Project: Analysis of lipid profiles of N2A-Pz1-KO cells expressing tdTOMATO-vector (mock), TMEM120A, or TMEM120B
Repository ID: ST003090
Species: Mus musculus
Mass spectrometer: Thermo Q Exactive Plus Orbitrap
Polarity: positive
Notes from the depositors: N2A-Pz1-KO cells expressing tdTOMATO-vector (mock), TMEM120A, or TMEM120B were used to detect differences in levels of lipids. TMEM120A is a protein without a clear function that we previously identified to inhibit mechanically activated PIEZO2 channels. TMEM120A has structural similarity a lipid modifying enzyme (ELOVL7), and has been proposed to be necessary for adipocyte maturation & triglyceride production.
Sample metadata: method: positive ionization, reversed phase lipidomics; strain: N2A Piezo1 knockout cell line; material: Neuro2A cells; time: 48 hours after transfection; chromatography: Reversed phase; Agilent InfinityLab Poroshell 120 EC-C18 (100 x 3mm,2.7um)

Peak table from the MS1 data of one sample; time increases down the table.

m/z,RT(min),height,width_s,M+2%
875.719,15.03,1.3e6,12,-
1404.994,15.03,3.6e5,26,-
855.667,15.03,3.1e5,11,-
714.697,15.03,2.4e5,7,-
676.659,15.04,6.1e5,11,-
586.576,15.04,5.6e5,16,-
647.558,15.04,5.6e5,12,-
738.752,15.04,5.1e5,12,-
1457.028,15.04,4.4e5,17,-
680.618,15.04,4.2e5,13,-
901.734,15.04,2.9e5,8,-
1479.011,15.04,2.3e5,18,-
1497.051,15.04,2.3e5,17,-
932.767,15.04,2.2e5,11,-
315.122,15.04,2.1e5,12,-
759.572,15.04,1.9e5,11,-
674.608,15.06,7.8e5,12,-
703.663,15.06,5.6e5,12,-
609.485,15.06,3.2e5,10,-
586.591,15.06,2.9e5,12,-
399.250,15.06,2.4e5,181,-
695.701,15.06,1.9e5,11,-
256.263,15.06,1.8e5,65,-
773.670,15.06,1.7e5,7,-
1203.335,15.06,1.7e5,5,-
656.618,15.07,1.6e6,12,-
607.566,15.07,1.6e6,18,-
751.764,15.07,8.4e5,12,-
649.611,15.07,7.6e5,12,26
728.676,15.07,4.7e5,12,-
1432.019,15.07,3.8e5,22,-
625.576,15.07,3.6e5,9,-
1454.006,15.07,3.4e5,25,-
700.681,15.07,3.3e5,14,-
880.678,15.07,3.0e5,13,-
787.684,15.07,3.0e5,12,-
688.623,15.07,2.9e5,11,-
707.615,15.07,2.6e5,9,-
217.107,15.07,2.3e5,14,-
1071.584,15.07,1.9e5,9,-
661.574,15.07,1.7e5,5,-
550.628,15.07,1.6e5,22,-
646.577,15.07,1.6e5,29,-
540.477,15.08,8.3e5,11,-
1456.024,15.08,4.1e5,23,-
1148.161,15.08,4.0e5,9,-
844.714,15.08,3.9e5,13,-
712.681,15.08,3.3e5,16,-
634.651,15.08,2.6e5,11,-
564.988,15.08,2.5e5,424,-
817.687,15.08,2.5e5,12,-
239.149,15.08,2.1e5,30,-
656.582,15.10,1.2e6,11,-
1473.051,15.10,1.1e6,18,-
675.611,15.10,3.6e5,14,-
726.696,15.10,3.6e5,12,-
648.562,15.10,3.0e5,10,-
664.602,15.10,2.8e5,11,-
967.819,15.10,2.7e5,12,-
804.722,15.10,2.5e5,10,-
244.190,15.10,2.2e5,385,-
1044.856,15.10,2.1e5,9,-
371.204,15.10,2.1e5,91,-
651.592,15.10,2.0e5,9,-
726.660,15.10,2.0e5,11,-
738.697,15.10,1.7e5,7,-
593.942,15.11,1.7e6,472,-
591.571,15.11,1.3e6,13,-
648.607,15.11,1.3e6,12,-
1449.046,15.11,1.0e6,22,-
860.710,15.11,5.3e5,14,-
664.660,15.11,4.1e5,11,-
1406.008,15.11,3.5e5,19,-
500.371,15.11,3.2e5,363,-
1460.044,15.11,1.8e5,23,92
656.656,15.11,1.6e5,6,-
1423.034,15.13,7.2e5,18,-
670.670,15.13,5.1e5,11,-
367.320,15.13,3.8e5,25,-
682.597,15.13,3.3e5,12,-
790.669,15.13,2.2e5,12,-
638.607,15.13,2.1e5,7,-
659.597,15.13,1.8e5,5,-
1276.353,15.13,1.8e5,4,91
630.629,15.13,1.7e5,7,-
1474.055,15.14,1.0e6,18,-
673.574,15.14,4.9e5,12,-
650.623,15.14,4.4e5,9,-
621.580,15.14,3.3e5,9,-
1425.043,15.14,2.3e5,17,-
283.263,15.14,1.8e5,8,-
913.744,15.14,1.7e5,13,-
631.565,15.15,9.2e5,26,-
924.741,15.15,7.2e5,17,-
592.574,15.15,5.8e5,12,-
564.608,15.15,5.4e5,12,-
620.576,15.15,5.0e5,9,-
696.686,15.15,4.6e5,12,-
1499.067,15.15,2.3e5,16,-
1450.052,15.17,6.1e5,19,-
799.685,15.17,4.5e5,8,-
856.701,15.17,3.0e5,11,-
683.637,15.17,2.9e5,15,-
1478.007,15.17,2.7e5,23,-
558.509,15.17,1.8e5,7,-
854.698,15.17,1.8e5,14,-
680.739,15.18,1.6e6,12,12
886.725,15.18,1.1e6,15,17
720.650,15.18,3.9e5,12,-
597.582,15.18,3.2e5,10,-
618.545,15.18,2.4e5,12,-
644.620,15.18,2.0e5,9,-
838.713,15.18,1.6e5,11,-
1352.372,15.18,1.6e5,8,-
1424.039,15.19,5.1e5,18,-
1099.615,15.19,5.0e5,10,-
593.634,15.19,4.1e5,10,-
1458.037,15.19,3.2e5,21,-
884.746,15.19,2.8e5,13,-
912.742,15.19,2.7e5,14,-
581.625,15.19,2.0e5,11,-
1500.071,15.19,2.0e5,13,-
665.728,15.19,2.0e5,7,-
1482.035,15.19,1.7e5,9,-
652.623,15.21,1.4e6,12,-
798.681,15.21,6.1e5,11,-
682.634,15.21,5.5e5,15,-
1010.765,15.21,5.0e5,12,-
923.727,15.21,4.4e5,30,-
544.509,15.21,4.2e5,9,-
710.702,15.21,2.8e5,13,-
762.591,15.21,1.8e5,8,-
986.778,15.21,1.7e5,9,-
824.697,15.22,5.7e5,11,-
1451.061,15.22,2.6e5,22,-
1480.021,15.22,2.2e5,22,-
622.649,15.22,1.7e5,6,-
721.653,15.22,1.6e5,10,-
668.582,15.24,1.4e6,11,-
614.608,15.24,4.7e5,16,-
844.753,15.24,3.2e5,10,-
744.671,15.24,2.1e5,10,-
1116.641,15.24,2.1e5,8,-
744.592,15.25,1.4e6,11,-
922.724,15.25,7.5e5,29,-
588.608,15.25,7.2e5,11,-
678.675,15.25,6.1e5,12,-
562.592,15.25,3.0e5,8,-
1100.618,15.25,2.8e5,9,-
740.712,15.25,2.7e5,17,-
730.692,15.25,2.6e5,15,-
948.741,15.25,2.5e5,25,-
572.525,15.25,2.0e5,10,-
624.629,15.25,1.9e5,13,-
727.566,15.25,1.7e5,10,-
708.650,15.25,1.6e5,11,-
370.201,15.26,6.7e5,461,-
825.701,15.26,3.3e5,9,-
226.180,15.26,2.4e5,428,-
866.780,15.26,2.0e5,19,-
814.670,15.26,1.5e5,13,-
635.597,15.28,7.8e5,17,-
640.623,15.28,3.6e5,13,-
969.836,15.28,2.5e5,13,-
850.713,15.28,1.9e5,10,-
841.732,15.28,1.8e5,17,-
722.609,15.28,1.6e5,9,-
686.666,15.29,6.3e5,10,-
641.608,15.29,4.9e5,9,-
742.728,15.29,3.9e5,11,-
818.701,15.29,2.8e5,11,-
698.667,15.29,1.8e5,6,-
661.596,15.29,1.7e5,8,-
732.616,15.29,1.6e5,4,-
1452.068,15.29,1.6e5,18,-
632.561,15.31,1.2e6,11,-
663.589,15.31,6.7e5,10,-
728.712,15.31,5.9e5,13,-
675.589,15.31,4.6e5,12,-
702.639,15.31,4.0e5,11,-
814.713,15.31,3.8e5,14,-
724.717,15.31,3.5e5,13,-
754.728,15.31,2.9e5,11,-
680.692,15.31,1.8e5,10,-
1426.390,15.31,1.7e5,7,-
637.516,15.31,1.6e5,10,-
583.508,15.32,6.3e5,12,-
756.707,15.32,2.6e5,10,-
367.336,15.32,2.2e5,28,-
684.650,15.34,1.3e6,14,-
701.605,15.34,7.3e5,12,-
660.593,15.34,4.2e5,12,-
369.336,15.34,3.8e5,12,-
840.729,15.34,3.6e5,17,-
263.081,15.34,2.8e5,451,-
819.705,15.34,1.6e5,8,-
315.122,15.34,1.5e5,251,-
633.579,15.35,1.1e6,13,-
684.613,15.35,9.5e5,13,-
594.944,15.35,4.9e5,459,-
